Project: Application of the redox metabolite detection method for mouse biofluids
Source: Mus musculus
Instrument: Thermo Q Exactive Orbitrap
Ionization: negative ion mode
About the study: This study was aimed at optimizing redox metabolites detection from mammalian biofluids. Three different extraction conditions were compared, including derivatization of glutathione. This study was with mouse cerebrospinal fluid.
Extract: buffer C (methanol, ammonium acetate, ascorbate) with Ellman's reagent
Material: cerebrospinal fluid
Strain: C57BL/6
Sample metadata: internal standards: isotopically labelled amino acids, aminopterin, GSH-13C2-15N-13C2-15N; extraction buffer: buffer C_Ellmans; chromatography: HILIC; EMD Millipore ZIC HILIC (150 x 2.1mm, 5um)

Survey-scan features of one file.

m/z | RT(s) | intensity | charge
184.955 | 206 | 2.4e6 | -
152.984 | 206 | 2.3e6 | -
136.005 | 206 | 2.1e6 | -
122.995 | 206 | 1.2e6 | -
426.940 | 208 | 1.7e8 | 1
148.995 | 208 | 1.7e7 | -
107.992 | 208 | 7.8e6 | -
338.960 | 208 | 4.2e6 | 1
128.965 | 208 | 1.3e6 | -
154.964 | 209 | 3.4e7 | 1
122.992 | 209 | 1.7e7 | -
110.992 | 209 | 1.6e7 | -
126.969 | 209 | 1.4e7 | -
292.967 | 209 | 7.9e6 | 1
184.962 | 211 | 8.9e7 | -
186.958 | 211 | 8.5e6 | 1
289.956 | 211 | 2.7e6 | -
426.910 | 211 | 1.8e6 | -
229.956 | 211 | 1.3e6 | -
382.950 | 212 | 1.8e6 | -
142.964 | 212 | 2.4e6 | -
291.959 | 212 | 1.5e6 | -
185.962 | 212 | 1.4e6 | -
138.987 | 213 | 4.6e7 | -
257.994 | 215 | 1.4e7 | 1
394.990 | 215 | 8.0e6 | -
185.966 | 215 | 6.3e6 | -
184.969 | 215 | 2.3e6 | -
230.948 | 215 | 1.8e6 | -
152.983 | 215 | 1.6e6 | -
259.971 | 215 | 1.4e6 | -
153.989 | 215 | 1.2e6 | -
257.969 | 216 | 1.0e7 | -
94.981 | 216 | 2.6e6 | -
257.961 | 216 | 2.3e6 | 1
822.919 | 216 | 2.1e6 | -
394.926 | 216 | 1.3e6 | -
170.959 | 216 | 1.2e6 | -
138.987 | 218 | 1.3e8 | -
152.990 | 218 | 1.3e8 | -
169.993 | 218 | 4.0e7 | -
122.992 | 218 | 2.6e7 | -
110.992 | 218 | 2.2e7 | -
124.995 | 218 | 6.4e6 | -
154.986 | 218 | 6.3e6 | -
138.021 | 218 | 5.4e6 | -
228.953 | 219 | 1.9e7 | -
258.006 | 221 | 4.9e6 | -
395.012 | 221 | 1.9e6 | -
152.997 | 221 | 1.6e6 | -
178.993 | 222 | 1.7e7 | -
138.992 | 222 | 1.8e6 | -
230.001 | 222 | 1.2e6 | -
228.998 | 222 | 1.2e6 | -
122.992 | 224 | 3.2e7 | -
198.991 | 224 | 3.8e6 | -
394.924 | 224 | 1.4e6 | -
228.014 | 225 | 6.5e6 | -
245.983 | 225 | 3.1e6 | -
82.997 | 225 | 2.2e6 | -
129.020 | 225 | 1.2e6 | -
257.972 | 227 | 3.5e7 | -
258.007 | 227 | 1.1e7 | -
257.966 | 227 | 9.4e6 | -
138.983 | 227 | 5.3e6 | -
395.011 | 227 | 3.9e6 | -
259.969 | 227 | 3.2e6 | 1
289.957 | 227 | 1.7e6 | -
153.993 | 228 | 1.1e7 | -
394.934 | 228 | 4.0e6 | -
394.919 | 228 | 2.1e6 | -
259.003 | 228 | 1.6e6 | -
395.016 | 228 | 1.6e6 | -
338.961 | 228 | 1.4e6 | -
138.969 | 228 | 1.4e6 | -
395.063 | 228 | 1.3e6 | -
257.949 | 230 | 1.9e6 | -
255.235 | 230 | 1.6e6 | -
259.963 | 230 | 1.6e6 | -
257.941 | 230 | 1.6e6 | -
138.981 | 231 | 2.7e6 | -
258.033 | 232 | 1.5e6 | -
259.000 | 234 | 2.7e6 | -
105.023 | 234 | 1.2e6 | -
155.001 | 235 | 7.6e6 | -
112.988 | 237 | 1.7e6 | -
141.986 | 237 | 1.3e6 | -
257.968 | 238 | 2.9e7 | -
257.965 | 238 | 2.0e7 | -
394.940 | 238 | 9.4e6 | -
394.989 | 238 | 6.7e6 | -
155.994 | 238 | 5.7e6 | -
257.951 | 238 | 3.7e6 | -
259.965 | 238 | 2.8e6 | -
259.963 | 238 | 1.9e6 | -
257.955 | 240 | 6.9e6 | -
258.009 | 240 | 5.3e6 | -
258.014 | 240 | 3.7e6 | -
197.482 | 240 | 2.5e6 | -
228.009 | 240 | 1.9e6 | -
